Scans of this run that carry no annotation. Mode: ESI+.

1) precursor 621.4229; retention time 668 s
high (above 33% of base peak):
74.0971,183.1624
mid (8-33%):
147.1858,185.1593

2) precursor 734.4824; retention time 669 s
high (above 33% of base peak):
74.0971,183.1624,185.1596
mid (8-33%):
147.1856
low (below 8%):
75.1001

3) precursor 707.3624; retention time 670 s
high (above 33% of base peak):
707.3625
mid (8-33%):
74.0970,587.4128
low (below 8%):
142.9392,239.0862,287.1476,303.3200,363.2490,607.7276

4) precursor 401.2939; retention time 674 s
high (above 33% of base peak):
74.0971
mid (8-33%):
183.1630,216.9988
low (below 8%):
147.1853

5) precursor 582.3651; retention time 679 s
high (above 33% of base peak):
74.0970,196.1697,213.1962
mid (8-33%):
429.3183,460.4153
low (below 8%):
57.0706,477.4418

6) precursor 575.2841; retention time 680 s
high (above 33% of base peak):
575.2842
mid (8-33%):
455.3345
low (below 8%):
63.9187,74.0970,120.9682,142.9385,143.8154,151.0328,200.8923,239.0869,265.1028,278.1572,303.3260,412.7272,441.9032,471.3286,495.3237,530.9440

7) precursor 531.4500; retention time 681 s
high (above 33% of base peak):
531.4532
mid (8-33%):
499.4238
low (below 8%):
59.0272,59.0483,59.0520,132.8566,142.9389,216.9837,217.0095,250.1777,303.3391,406.8585,411.3087

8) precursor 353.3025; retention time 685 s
high (above 33% of base peak):
353.3029
mid (8-33%):
80.9484,90.9772
low (below 8%):
79.0394,129.9882,158.9640

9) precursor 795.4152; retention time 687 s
high (above 33% of base peak):
795.4139
mid (8-33%):
675.4637
low (below 8%):
74.0970,142.9386,239.0847,607.3297,665.2144

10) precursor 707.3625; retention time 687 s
high (above 33% of base peak):
707.3591
mid (8-33%):
587.4132
low (below 8%):
142.9387,239.0868,543.3878

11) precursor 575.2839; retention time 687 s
high (above 33% of base peak):
575.2824
mid (8-33%):
455.3341
low (below 8%):
63.9188,64.9781,80.0121,80.9486,142.9386,178.9278,195.0604,221.0753,239.0876,495.3275

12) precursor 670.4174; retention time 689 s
high (above 33% of base peak):
517.3712
mid (8-33%):
74.0971

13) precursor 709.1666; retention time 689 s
high (above 33% of base peak):
74.0970,303.3244,428.2439,587.4054,589.4158,709.1637
mid (8-33%):
57.0702,116.0405

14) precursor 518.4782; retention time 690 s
high (above 33% of base peak):
74.0971,237.1463
mid (8-33%):
64.9782,80.9485,238.2164,239.2213,303.3206,376.3185
low (below 8%):
57.0707,78.9442,334.1577,427.4887

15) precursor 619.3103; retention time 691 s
high (above 33% of base peak):
619.3110
mid (8-33%):
499.3604
low (below 8%):
74.0972,142.9388,154.8232,195.0607,239.0868,265.1019,287.1459,303.3072,303.3412,309.1260,539.3542

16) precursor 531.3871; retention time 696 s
high (above 33% of base peak):
531.3875
low (below 8%):
52.9115,167.8042,171.1442,283.1634,303.3134

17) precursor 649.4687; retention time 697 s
high (above 33% of base peak):
649.4642
mid (8-33%):
74.0969,217.7464,368.1965
low (below 8%):
104.1154,205.1366,269.9263,303.3260,470.7282,472.3766,629.4453

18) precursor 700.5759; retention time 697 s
high (above 33% of base peak):
154.1225,186.1489
mid (8-33%):
57.0706,74.0969,303.3275
low (below 8%):
69.0707,153.1775

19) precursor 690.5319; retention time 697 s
high (above 33% of base peak):
690.5329
mid (8-33%):
373.2827,409.2585,513.4373
low (below 8%):
56.9866,74.0972,85.0770,654.5615

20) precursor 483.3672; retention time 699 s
high (above 33% of base peak):
483.3649
mid (8-33%):
89.0601,217.1220,217.1477,303.3397,437.3602
low (below 8%):
52.9537,64.9781,146.0957,210.7540,310.8600,442.3001

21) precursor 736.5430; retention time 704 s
high (above 33% of base peak):
74.0970
mid (8-33%):
57.0706,495.2660
low (below 8%):
383.1413,439.2036,551.3273

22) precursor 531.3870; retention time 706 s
high (above 33% of base peak):
531.3879
mid (8-33%):
217.2146,303.3284
low (below 8%):
64.9782,90.9775,93.0648,192.2321,488.5488

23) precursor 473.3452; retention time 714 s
high (above 33% of base peak):
473.3445
mid (8-33%):
64.9779,74.0971
low (below 8%):
70.9120,214.9515

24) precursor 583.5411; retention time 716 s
high (above 33% of base peak):
74.0971,214.1801
mid (8-33%):
57.0706,182.1541,217.2398
low (below 8%):
147.1166,303.3166,446.3966

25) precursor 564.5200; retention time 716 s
high (above 33% of base peak):
74.0970
mid (8-33%):
57.0706
low (below 8%):
64.9782

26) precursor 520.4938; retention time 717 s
high (above 33% of base peak):
74.0971
mid (8-33%):
57.0706,75.1003
low (below 8%):
385.1791

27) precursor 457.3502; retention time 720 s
high (above 33% of base peak):
457.3533
mid (8-33%):
171.0148,303.3342
low (below 8%):
184.8903,379.4218

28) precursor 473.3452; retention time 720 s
high (above 33% of base peak):
473.3437
mid (8-33%):
64.9781,74.0971
low (below 8%):
53.0427,54.0657,56.9085,67.0342,196.0558

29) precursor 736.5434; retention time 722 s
high (above 33% of base peak):
74.0970,216.8819
mid (8-33%):
57.0705,64.9780,303.3411,495.2607
low (below 8%):
176.8715,303.3061,441.2171,551.3141

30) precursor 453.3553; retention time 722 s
high (above 33% of base peak):
453.3548
mid (8-33%):
186.1487,218.2374,385.1786
low (below 8%):
51.0190,51.8951,90.9771,154.1236,201.1615,201.1850,271.7251,274.3071,303.3362,319.0441,407.3465

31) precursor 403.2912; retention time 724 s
high (above 33% of base peak):
74.0970
mid (8-33%):
80.9483,303.3394
low (below 8%):
62.9820,82.9452,129.9876,132.8287,160.8889,170.8267,183.1616,303.3058

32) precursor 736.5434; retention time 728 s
high (above 33% of base peak):
74.0971
mid (8-33%):
57.0706,303.3328,495.2652
low (below 8%):
64.9780,393.0640,434.2144,439.2016,551.3293

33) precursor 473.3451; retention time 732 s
high (above 33% of base peak):
473.3452
mid (8-33%):
74.0972,303.3397
low (below 8%):
60.8925,152.1994,196.0247,294.9038,393.9407,415.2555

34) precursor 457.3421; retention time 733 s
high (above 33% of base peak):
120.9663,233.0915
mid (8-33%):
171.0143,345.2163
low (below 8%):
74.0969,255.1916,363.7095

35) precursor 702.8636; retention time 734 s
high (above 33% of base peak):
90.9772,158.9644,226.9514
mid (8-33%):
64.9781,129.9875
low (below 8%):
74.0207,303.3122,515.7914

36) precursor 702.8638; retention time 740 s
high (above 33% of base peak):
90.9772,158.9641,226.9516
mid (8-33%):
74.0971,129.9875,265.9627
low (below 8%):
53.0669,62.0586,65.8915,80.9488,90.8951,99.0261,236.9845,303.3329,309.3710

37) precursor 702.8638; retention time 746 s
high (above 33% of base peak):
90.9771,158.9643,226.9517
mid (8-33%):
129.9880,219.7810
low (below 8%):
74.0971,80.9482,88.9796,98.8684,135.8863,186.9372,388.0117

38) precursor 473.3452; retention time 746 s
high (above 33% of base peak):
473.3438
mid (8-33%):
74.0971,217.7519,303.3293
low (below 8%):
110.1392,114.8941,172.9073,209.8894

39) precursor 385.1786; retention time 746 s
high (above 33% of base peak):
61.0928,74.0970,105.0928,191.8578,215.8512,303.3146

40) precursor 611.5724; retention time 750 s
high (above 33% of base peak):
74.0971,210.1849,242.2111
mid (8-33%):
57.0706
low (below 8%):
183.9246,224.9491,474.4288

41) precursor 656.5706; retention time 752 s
high (above 33% of base peak):
375.2983,457.3767,656.5704
low (below 8%):
72.9502,74.0971,303.3281

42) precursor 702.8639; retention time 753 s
high (above 33% of base peak):
90.9772,158.9643,226.9518
mid (8-33%):
129.9875
low (below 8%):
74.0968,89.0601,197.9748,218.8455,218.8700,265.9620

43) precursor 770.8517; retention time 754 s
high (above 33% of base peak):
90.9772,158.9639,226.9517
mid (8-33%):
129.9878,265.9611,346.2784,362.9261
low (below 8%):
74.0288,118.9361,119.1413,143.9137,151.1445,255.9330

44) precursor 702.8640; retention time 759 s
high (above 33% of base peak):
90.9772,158.9642,226.9518
mid (8-33%):
129.9873
low (below 8%):
56.0101,74.0967,80.9481,306.0234,495.4646

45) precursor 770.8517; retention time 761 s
high (above 33% of base peak):
90.9771,158.9643,226.9515
mid (8-33%):
129.9879,265.9624,362.9267
low (below 8%):
226.9756,289.9099

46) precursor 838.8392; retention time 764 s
high (above 33% of base peak):
90.9771,158.9641,226.9515
mid (8-33%):
129.9877,265.9630,362.9259
low (below 8%):
74.0969,412.9131,430.9096

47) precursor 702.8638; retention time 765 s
high (above 33% of base peak):
90.9772,158.9640,226.9514
mid (8-33%):
129.9874
low (below 8%):
74.0969,80.9483,265.9614,303.3086,303.3453,362.9247,534.8025

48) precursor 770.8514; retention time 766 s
high (above 33% of base peak):
90.9772,158.9644,226.9518
mid (8-33%):
129.9878,362.9259
low (below 8%):
56.0101,80.9487,173.9916,175.9986,208.0758,265.9624,294.9391,513.9100,619.7613,666.7457,695.3772

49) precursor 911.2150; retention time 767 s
high (above 33% of base peak):
911.2136
mid (8-33%):
73.0475,91.0578,167.0559,239.0945,301.0592,357.0680,361.0275
low (below 8%):
223.8353,225.0439,226.0427,240.0961,241.0930,286.0083,299.0610,300.0623,356.0709,853.9298

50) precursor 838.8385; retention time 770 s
high (above 33% of base peak):
90.9770,158.9643,226.9519
mid (8-33%):
129.9878,362.9253
low (below 8%):
74.0968,109.8547,216.9240,303.3376,306.3098,397.1569,408.2530,430.9100

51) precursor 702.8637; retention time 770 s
high (above 33% of base peak):
90.9772,158.9641,226.9517
mid (8-33%):
129.9877
low (below 8%):
80.9484,362.9261

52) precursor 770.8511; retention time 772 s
high (above 33% of base peak):
90.9771,158.9642,226.9516
mid (8-33%):
129.9875
low (below 8%):
62.9826,74.0971,136.8355,145.8649,200.1643,216.9224,265.9645,294.9389,362.9266,411.6844,432.1197,511.7503,719.3654

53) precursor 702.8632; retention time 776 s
high (above 33% of base peak):
90.9772,158.9641,226.9515
mid (8-33%):
129.9875
low (below 8%):
80.9483,156.1749,265.9630,303.3429,362.9260

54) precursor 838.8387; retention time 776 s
high (above 33% of base peak):
90.9771,158.9641,226.9516
mid (8-33%):
129.9875,265.9634,362.9265
low (below 8%):
368.1895,401.9341,462.2256

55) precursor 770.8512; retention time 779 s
high (above 33% of base peak):
90.9771,158.9642,226.9516
mid (8-33%):
129.9880,217.8394,362.9262
low (below 8%):
56.9262,78.0720,106.9767,185.1635,226.9762,265.9636,303.3142,303.3488,344.7674

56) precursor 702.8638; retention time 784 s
high (above 33% of base peak):
90.9772,158.9641,226.9515
mid (8-33%):
129.9874
low (below 8%):
156.1749,265.9634,294.9401,362.9246

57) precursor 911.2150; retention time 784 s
high (above 33% of base peak):
911.2148
mid (8-33%):
73.0474,91.0580,167.0561,225.0441,361.0273
low (below 8%):
114.0735,220.0510,220.0731,227.0412,239.0964,240.0970,241.0949,300.0638,301.0601,356.0705,359.0285,362.0271

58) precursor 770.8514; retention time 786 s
high (above 33% of base peak):
90.9772,158.9643,226.9518
mid (8-33%):
129.9879,265.9621,362.9250
low (below 8%):
74.0971,541.4888

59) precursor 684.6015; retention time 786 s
high (above 33% of base peak):
684.6016
mid (8-33%):
80.9485,90.9772,158.9646,216.9236,217.2509,218.9205,226.9521,403.3298,485.4089
low (below 8%):
74.0970,76.0652,82.9452,129.9877,268.2278,303.3304,353.4243,466.0911

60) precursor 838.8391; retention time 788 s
high (above 33% of base peak):
90.9770,158.9643,226.9516
mid (8-33%):
129.9873,219.7880,362.9260,430.9154
low (below 8%):
65.0273,303.3341,394.3341

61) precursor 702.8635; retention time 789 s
high (above 33% of base peak):
90.9771,158.9643,226.9517
mid (8-33%):
129.9881
low (below 8%):
362.9286

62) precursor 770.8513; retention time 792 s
high (above 33% of base peak):
90.9772,158.9641,226.9516
mid (8-33%):
129.9880,265.9621,303.3337,362.9246
low (below 8%):
80.9483,226.9261,294.9382

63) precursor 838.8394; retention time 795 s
high (above 33% of base peak):
90.9771,158.9643,226.9517
mid (8-33%):
129.9881,265.9633,362.9258
low (below 8%):
74.0969,294.9383,303.3088,303.3415,420.9453,578.6291

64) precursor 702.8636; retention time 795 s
high (above 33% of base peak):
90.9771,158.9642,226.9516
mid (8-33%):
129.9878
low (below 8%):
226.9261,294.9408,362.9261

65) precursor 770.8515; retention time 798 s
high (above 33% of base peak):
90.9773,158.9644,226.9518
mid (8-33%):
129.9879,303.3205,362.9262
low (below 8%):
74.0971,265.9606,294.9399

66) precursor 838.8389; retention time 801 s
high (above 33% of base peak):
90.9771,158.9643,226.9517
mid (8-33%):
129.9878,265.9624,362.9261
low (below 8%):
66.9568,80.9482,86.8910,250.9675,364.2365,430.9159

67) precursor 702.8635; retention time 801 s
high (above 33% of base peak):
90.9772,158.9641,226.9517
mid (8-33%):
129.9875,219.1197
low (below 8%):
80.9484,265.9635,362.9271

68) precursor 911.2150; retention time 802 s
high (above 33% of base peak):
911.2155
mid (8-33%):
73.0470,91.0579,167.0554,225.0428,239.0959,303.3171,361.0242
low (below 8%):
227.0401,241.0909,286.0092,300.0629,301.0619,357.0682,360.0278,362.0288,420.9937,638.6102

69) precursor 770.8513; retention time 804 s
high (above 33% of base peak):
90.9771,158.9642,226.9514
mid (8-33%):
129.9875,362.9261
low (below 8%):
74.0967,80.9485,239.1809,265.9614,294.9387,370.3400

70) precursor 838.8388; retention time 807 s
high (above 33% of base peak):
90.9771,158.9643,226.9513
mid (8-33%):
129.9874,265.9629,303.3326,362.9265
low (below 8%):
74.0969,226.9757,294.9398,430.9164

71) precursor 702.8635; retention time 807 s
high (above 33% of base peak):
90.9772,158.9641,226.9516
mid (8-33%):
129.9873,219.1149
low (below 8%):
265.9610,362.9257

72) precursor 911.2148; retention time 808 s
high (above 33% of base peak):
911.2137
mid (8-33%):
73.0472,91.0578,167.0553,239.0943,303.3410,361.0272
low (below 8%):
225.0423,226.0443,285.0089,292.2886,299.0614,301.0598,357.0703,358.0667,360.0285,430.4909,766.3486

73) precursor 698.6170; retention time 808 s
high (above 33% of base peak):
698.6165
mid (8-33%):
217.1458,417.3445,499.4230
low (below 8%):
66.0475,74.0972,303.3162,643.2844,660.6671

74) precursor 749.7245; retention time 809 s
high (above 33% of base peak):
196.1697,213.1962
mid (8-33%):
156.1749
low (below 8%):
74.0969,395.3604,477.4395

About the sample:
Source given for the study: environmental samples
MS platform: Q Exactive HF
Preparation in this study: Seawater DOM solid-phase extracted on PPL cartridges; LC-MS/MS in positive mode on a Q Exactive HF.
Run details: setting: ocean cast 12; extract: PPL solid-phase extraction; material: seawater dissolved organic matter; method: LC-MS/MS positive mode, Q Exactive HF
Data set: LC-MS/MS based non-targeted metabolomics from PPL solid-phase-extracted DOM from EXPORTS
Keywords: DOM, LC-MS/MS
MassIVE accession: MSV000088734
